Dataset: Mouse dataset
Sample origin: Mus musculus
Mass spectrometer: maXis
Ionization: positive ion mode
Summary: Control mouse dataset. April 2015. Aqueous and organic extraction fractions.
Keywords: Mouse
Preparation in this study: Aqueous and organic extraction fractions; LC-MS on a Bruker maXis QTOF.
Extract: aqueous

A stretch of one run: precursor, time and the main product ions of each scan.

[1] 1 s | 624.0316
mass_to_charge = [393.9692, 413.9749, 455.9854, 475.9929, 477.9887, 540.0049, 541.0065, 558.0145, 622.0280, 624.0298]
abundance = [3, 2, 3, 3, 5, 13, 2, 4, 100, 2]

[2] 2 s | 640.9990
mass_to_charge = [89.0572, 111.1184, 193.9944, 206.9378, 232.9746, 267.9298, 271.9583, 288.9848, 326.9377, 331.9611, 350.8100, 378.0770, 405.2418, 431.3461, 435.9818, 437.9809, 458.1117, 471.1009, 477.9925, 488.8900, 492.8628, 501.5207, 508.1297, 510.2404, 511.7340, 518.0292, 533.9033, 534.1884, 538.0151, 540.0046, 582.0261, 602.0136, 621.0264, 622.0336, 622.0833, 639.0043]
abundance = [36, 29, 24, 25, 21, 19, 25, 19, 29, 23, 22, 20, 21, 28, 23, 21, 21, 26, 28, 20, 28, 23, 19, 24, 24, 23, 20, 19, 37, 22, 20, 100, 25, 50, 22, 25]

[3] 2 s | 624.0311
mass_to_charge = [393.9700, 455.9869, 475.9919, 477.9874, 540.0048, 558.0136, 622.0281, 624.0303]
abundance = [3, 2, 2, 5, 13, 4, 100, 2]

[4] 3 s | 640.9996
mass_to_charge = [166.0700, 173.1219, 187.0255, 246.9762, 271.9352, 284.9290, 290.9232, 292.0036, 295.1306, 311.9422, 320.0792, 335.1647, 338.1700, 361.9002, 435.9795, 442.0635, 455.9836, 459.9792, 465.0558, 477.9927, 501.9753, 507.7349, 508.8521, 518.0161, 519.9987, 539.9979, 557.9379, 582.0228, 599.9658, 601.6049, 602.0179, 603.0239, 604.1655, 619.9637, 620.0645, 623.0018]
abundance = [12, 12, 14, 14, 15, 12, 11, 14, 11, 14, 12, 13, 14, 12, 14, 16, 23, 12, 18, 15, 12, 17, 12, 12, 11, 25, 13, 26, 15, 21, 100, 41, 17, 16, 16, 14]

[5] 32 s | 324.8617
mass_to_charge = [97.0770, 110.0710, 112.0468, 115.0890, 120.0797, 123.0541, 127.0980, 130.0903, 139.1079, 143.0818, 146.0153, 147.1135, 150.0541, 150.0909, 153.0931, 158.0930, 180.0859, 181.0978, 183.1499, 184.1507, 195.1125, 196.1162, 209.1326, 218.0986, 223.1088, 231.1432, 235.1141, 240.1228, 253.1494, 277.1383, 282.1538, 286.1509, 294.1660, 300.1566, 309.1712, 323.2184]
abundance = [29, 100, 24, 21, 42, 44, 21, 45, 20, 23, 21, 34, 32, 36, 41, 23, 38, 21, 23, 22, 26, 20, 25, 23, 20, 22, 27, 23, 50, 64, 82, 20, 36, 23, 27, 27]

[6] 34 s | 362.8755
mass_to_charge = [110.0710, 112.0839, 129.1016, 130.0841, 136.0617, 140.0809, 147.1089, 165.0772, 166.1086, 167.1145, 173.0931, 175.1148, 179.1174, 181.0956, 183.1481, 190.0614, 211.1048, 212.1362, 217.0745, 224.1168, 235.0825, 236.1017, 252.1080, 254.1591, 258.1424, 259.1287, 260.1976, 277.1366, 282.1541, 293.1486, 304.0880, 304.1462, 308.6702, 332.1353, 334.6648, 357.1771]
abundance = [100, 26, 42, 59, 26, 26, 38, 29, 26, 36, 26, 25, 26, 32, 27, 39, 28, 36, 28, 40, 40, 24, 27, 31, 58, 35, 27, 32, 24, 32, 25, 27, 26, 39, 25, 26]

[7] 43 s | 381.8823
mass_to_charge = [102.0568, 110.0713, 129.1035, 130.0631, 130.0842, 140.0882, 162.0742, 163.9676, 165.0778, 174.0700, 180.0805, 182.0867, 187.1057, 188.0528, 190.0585, 192.0509, 203.0482, 206.0615, 218.0905, 234.0579, 234.0990, 237.1400, 249.0890, 250.1418, 252.0715, 252.1107, 253.0769, 258.1429, 272.1407, 276.1635, 294.1660, 295.1683, 308.6669, 309.1693, 365.6798, 366.1978]
abundance = [18, 51, 31, 20, 16, 16, 34, 16, 19, 17, 17, 26, 30, 18, 16, 44, 23, 19, 19, 20, 17, 16, 16, 17, 100, 31, 23, 17, 19, 17, 45, 22, 16, 16, 18, 18]

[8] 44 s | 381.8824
mass_to_charge = [100.0744, 110.0711, 120.0792, 129.1032, 130.0456, 136.0583, 136.0766, 147.1107, 162.0740, 165.0754, 179.0737, 189.0672, 192.0492, 202.0973, 203.0551, 204.1351, 206.0678, 227.1015, 234.0687, 235.0814, 236.1038, 236.1426, 244.0945, 245.0926, 247.0405, 252.0705, 253.1353, 277.1437, 278.1488, 284.1373, 295.1754, 332.1418, 334.6681, 348.1724, 351.6906, 365.6858]
abundance = [15, 14, 16, 20, 18, 29, 16, 15, 18, 14, 14, 15, 25, 17, 19, 27, 16, 18, 16, 20, 15, 15, 15, 14, 14, 100, 15, 16, 21, 14, 15, 21, 14, 15, 14, 25]

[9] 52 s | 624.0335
mass_to_charge = [393.9695, 455.9857, 475.9928, 477.9873, 540.0040, 558.0173, 622.0283, 624.0347]
abundance = [2, 3, 3, 4, 11, 4, 100, 4]

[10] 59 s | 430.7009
mass_to_charge = [110.0702, 120.0798, 129.0571, 130.0856, 136.0724, 139.0515, 147.0727, 159.0950, 166.0592, 177.1171, 181.0606, 187.1407, 188.0720, 190.0819, 199.0685, 202.0511, 207.1381, 217.1035, 223.1619, 224.1042, 227.1054, 243.0385, 251.1479, 256.1256, 262.1172, 267.0930, 271.1480, 285.1335, 287.1448, 303.0327, 310.1437, 327.1247, 333.1563, 334.6947, 351.0596, 412.2345]
abundance = [100, 17, 12, 13, 19, 14, 18, 12, 18, 13, 23, 16, 24, 15, 15, 13, 12, 17, 24, 16, 14, 14, 22, 19, 19, 14, 18, 15, 21, 15, 12, 12, 18, 12, 17, 14]

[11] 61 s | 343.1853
mass_to_charge = [96.9925, 107.0493, 110.0707, 114.0939, 119.0507, 127.0835, 129.1004, 130.0665, 132.0792, 136.0733, 149.0037, 149.0561, 151.0490, 153.0667, 155.0804, 157.0745, 158.0876, 159.0830, 160.1000, 163.0853, 170.0572, 175.1216, 176.0777, 195.0766, 213.0821, 225.0884, 230.1217, 250.1106, 256.1433, 257.1691, 283.1600, 284.1382, 285.1413, 326.1645, 338.1845, 343.1850]
abundance = [11, 18, 38, 13, 15, 26, 15, 99, 14, 16, 17, 13, 15, 30, 67, 16, 13, 11, 13, 14, 39, 30, 12, 13, 12, 15, 12, 19, 13, 16, 17, 100, 24, 22, 12, 32]

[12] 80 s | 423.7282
mass_to_charge = [101.0673, 102.0498, 104.0876, 120.0796, 129.0632, 129.1016, 130.1026, 138.0557, 139.0504, 141.1012, 147.1139, 157.0976, 160.0759, 166.0840, 167.0802, 167.1179, 175.1205, 176.1145, 177.0249, 183.0781, 195.1267, 230.1553, 245.0749, 247.1199, 248.1570, 276.1374, 286.1360, 294.1431, 320.7343, 331.1987, 333.1759, 355.1616, 358.1688, 389.2604, 396.1107, 414.1842]
abundance = [17, 23, 18, 100, 18, 36, 19, 17, 19, 31, 26, 19, 19, 20, 22, 18, 32, 15, 18, 20, 17, 15, 21, 26, 16, 22, 18, 18, 15, 31, 19, 22, 19, 17, 14, 15]
